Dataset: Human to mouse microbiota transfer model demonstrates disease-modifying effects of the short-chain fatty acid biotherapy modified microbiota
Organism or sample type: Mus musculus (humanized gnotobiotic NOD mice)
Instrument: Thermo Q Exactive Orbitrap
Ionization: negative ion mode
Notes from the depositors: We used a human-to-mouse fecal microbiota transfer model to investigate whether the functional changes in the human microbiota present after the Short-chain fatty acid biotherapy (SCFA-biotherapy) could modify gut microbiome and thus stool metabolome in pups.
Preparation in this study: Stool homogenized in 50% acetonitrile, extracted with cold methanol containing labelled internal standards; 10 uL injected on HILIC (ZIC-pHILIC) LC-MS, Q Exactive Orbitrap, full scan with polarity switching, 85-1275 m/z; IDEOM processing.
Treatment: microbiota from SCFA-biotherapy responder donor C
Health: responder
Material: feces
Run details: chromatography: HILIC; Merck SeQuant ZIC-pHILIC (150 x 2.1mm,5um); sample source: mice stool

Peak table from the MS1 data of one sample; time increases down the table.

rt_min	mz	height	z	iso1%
4.08	199.1339	2.0e6	-	-
4.09	504.3383	2.2e6	-	-
4.11	636.5261	2.4e6	-	-
4.11	303.1008	1.6e6	-	-
4.14	459.3751	2.5e6	-	-
4.15	501.1721	2.4e6	-	-
4.17	450.2613	2.7e6	-	-
4.17	582.2805	2.6e6	-	-
4.17	326.3056	2.0e6	-	-
4.17	475.3405	1.8e6	-	-
4.18	254.1114	2.3e6	-	-
4.20	298.2744	2.3e6	-	-
4.20	225.1856	2.0e6	-	-
4.20	197.1182	1.9e6	-	-
4.20	464.3130	1.8e6	-	-
4.20	94.9803	1.4e6	-	-
4.21	310.2249	1.6e6	-	-
4.23	281.2902	2.9e6	-	-
4.24	324.2908	1.8e6	-	-
4.26	219.1750	2.0e6	-	-
4.27	510.2524	2.8e6	-	-
4.27	316.6326	2.2e6	-	-
4.27	472.3496	1.9e6	-	-
4.29	619.4201	1.8e6	-	-
4.33	359.1891	2.4e6	-	-
4.35	390.2025	2.6e6	-	-
4.35	324.1301	1.8e6	-	-
4.37	171.1387	2.0e6	-	-
4.37	476.2411	1.5e6	-	-
4.38	313.1079	2.9e6	-	-
4.38	316.2573	2.8e6	-	-
4.38	570.3108	2.5e6	-	-
4.38	277.1735	1.7e6	-	-
4.40	304.1169	2.7e6	-	-
4.40	461.3623	2.3e6	-	-
4.43	269.1757	3.0e6	-	-
4.43	256.1403	2.2e6	-	-
4.43	473.3287	1.9e6	-	-
4.43	199.1337	1.9e6	-	-
4.44	590.3052	2.8e6	-	-
4.44	377.2327	2.7e6	-	-
4.44	373.2589	2.7e6	-	-
4.46	500.2756	2.0e6	-	-
4.46	235.1699	1.5e6	-	-
4.47	233.1015	2.4e6	-	-
4.47	171.1388	1.9e6	-	-
4.47	256.6408	1.5e6	-	-
4.49	493.3330	2.6e6	-	-
4.49	579.2626	2.4e6	-	-
4.49	327.2530	2.3e6	-	-
4.49	463.3042	2.0e6	-	-
4.50	425.2501	2.6e6	-	-
4.50	287.6114	2.4e6	-	-
4.52	316.1348	2.2e6	-	-
4.53	472.3507	2.5e6	-	-
4.53	619.4205	2.0e6	-	-
4.53	464.3135	1.9e6	-	-
4.55	517.2835	2.8e6	-	-
4.55	447.3462	2.2e6	-	-
4.55	442.2797	1.9e6	-	-
4.55	441.1948	1.6e6	-	-
4.56	94.9803	2.0e6	-	-
4.56	245.1257	1.9e6	-	-
4.56	305.1074	1.7e6	-	-
4.56	471.3128	1.7e6	-	-
4.56	359.2802	1.4e6	-	-
4.58	449.3265	2.6e6	-	-
4.58	326.3060	1.9e6	-	-
4.58	436.2489	1.3e6	-	-
4.59	490.3606	2.9e6	-	-
4.59	583.2878	2.5e6	-	-
4.59	460.2838	2.3e6	-	-
4.59	251.2016	1.4e6	-	-
4.61	520.3313	2.9e6	-	-
4.61	182.0457	2.9e6	-	-
4.61	341.1056	2.6e6	-	-
4.61	316.6325	2.6e6	-	-
4.61	325.2020	1.9e6	-	-
4.62	229.1553	2.3e6	-	-
4.62	129.0555	2.2e6	-	-
4.62	363.2172	2.1e6	-	-
4.62	380.1742	1.9e6	-	-
4.62	375.2745	1.6e6	-	-
4.64	447.3113	2.8e6	-	-
4.64	510.2515	2.4e6	-	-
4.64	410.2883	1.5e6	-	-
4.64	377.1743	1.3e6	-	-
4.65	512.3325	2.8e6	-	-
4.65	197.1180	2.0e6	-	-
4.65	283.2062	1.9e6	-	-
4.65	351.2167	1.5e6	-	-
4.65	529.2814	1.4e6	-	-
4.67	337.6650	2.1e6	-	-
4.67	450.2963	2.1e6	-	-
4.67	391.2088	1.8e6	-	-
4.67	300.1929	1.7e6	-	-
4.67	293.1503	1.6e6	-	-
4.67	423.1760	1.4e6	-	-
4.67	220.0936	1.4e6	-	-
4.67	95.9521	1.1e6	-	-
4.68	425.2180	2.8e6	-	-
4.68	244.6057	2.7e6	-	-
4.68	633.5097	2.5e6	-	-
4.68	265.1442	2.2e6	-	-
4.68	267.1602	2.2e6	-	-
4.68	401.2172	2.0e6	-	-
4.68	381.1914	1.9e6	-	-
4.68	241.1450	1.8e6	-	-
4.68	315.1813	1.5e6	-	-
4.68	224.0927	1.1e6	-	-
4.70	461.2911	2.9e6	-	-
4.70	219.6016	2.7e6	-	-
4.70	235.1518	2.7e6	-	-
4.70	357.1902	2.6e6	-	-
4.70	163.1050	2.5e6	-	-
4.70	323.6583	2.5e6	-	-
4.70	276.1397	2.4e6	-	-
4.70	466.2921	2.3e6	-	-
4.70	565.3222	2.1e6	-	-
4.70	128.0351	2.1e6	-	-
4.70	601.2864	2.0e6	-	-
4.70	582.2819	2.0e6	-	-
4.70	255.1602	2.0e6	-	-
4.70	445.1996	1.5e6	-	-
4.70	442.1957	1.4e6	-	-
4.71	202.1285	3.0e6	-	-
4.71	373.1682	2.9e6	-	-
4.71	221.6138	2.8e6	-	-
4.71	271.1284	2.6e6	-	-
4.71	619.2967	2.5e6	-	-
4.71	423.2029	2.5e6	-	-
4.71	485.2219	2.3e6	-	-
4.71	231.5875	2.3e6	-	-
4.71	504.2344	2.2e6	-	-
4.71	251.6135	2.0e6	-	-
4.71	209.1183	2.0e6	-	-
4.71	297.1702	1.5e6	-	-
4.71	563.3187	1.4e6	-	-
4.71	185.1181	1.4e6	-	-
4.71	277.1229	1.1e6	-	-
4.73	224.6085	3.0e6	-	-
4.73	490.2183	1.3e6	-	-
4.74	475.3709	9.4e5	-	-
4.77	476.2774	1.7e6	-	-
4.77	225.1606	1.6e6	-	-
4.77	493.2927	1.4e6	-	-
4.79	287.2219	8.6e5	-	-
4.80	580.3246	1.7e6	-	-
4.80	513.2715	1.6e6	-	-
4.80	433.3316	1.5e6	-	-
4.80	533.3022	1.2e6	-	-
4.80	582.3393	1.2e6	-	-
4.80	375.2738	1.1e6	-	-
4.80	235.1702	9.7e5	-	-
4.82	447.3110	1.4e6	-	-
4.83	313.1082	1.5e6	-	-
4.83	480.3082	1.3e6	-	-
4.83	293.1756	1.3e6	-	-
4.83	242.0904	1.2e6	-	-
4.83	279.2835	1.1e6	-	-
4.83	487.3073	1.1e6	-	-
4.83	242.1757	1.0e6	-	-
4.83	471.3132	9.9e5	-	-
4.83	605.2944	8.2e5	-	-
4.83	165.0552	7.1e5	-	-
4.85	601.2870	1.4e6	-	-
4.85	447.3462	1.1e6	-	-
4.85	472.3505	9.1e5	-	-
4.86	245.5644	1.5e6	-	-
4.86	329.1038	1.3e6	-	-
4.86	461.2904	1.2e6	-	-
4.86	584.3564	1.1e6	-	-
4.86	450.2623	8.9e5	-	-
4.86	179.0349	8.4e5	-	-
4.88	252.5723	1.9e6	-	-
4.88	303.1534	1.9e6	-	-
4.88	303.1709	1.3e6	-	-
4.88	338.1703	1.1e6	-	-
4.88	314.1065	8.1e5	-	-
4.89	319.1315	1.9e6	-	-
4.89	314.2084	1.2e6	-	-
4.89	469.2243	1.2e6	-	-
4.89	277.0723	9.6e5	-	-
4.91	815.5670	3.0e6	-	-
4.91	237.1128	2.6e6	-	-
4.91	522.2448	2.5e6	-	-
4.91	183.1023	2.3e6	-	-
4.91	202.1285	2.1e6	-	-
4.91	293.0667	2.0e6	-	-
4.91	271.1291	2.0e6	-	-
4.91	407.7813	1.9e6	-	-
4.91	332.1173	1.8e6	-	-
4.91	269.1145	1.8e6	-	-
4.91	277.1560	1.8e6	-	-
4.91	317.1147	1.7e6	-	-
4.91	380.1752	1.6e6	-	-
4.91	391.2081	1.6e6	-	-
4.91	279.0870	1.3e6	-	-
4.91	268.0825	1.3e6	-	-
4.91	303.2174	1.2e6	-	-
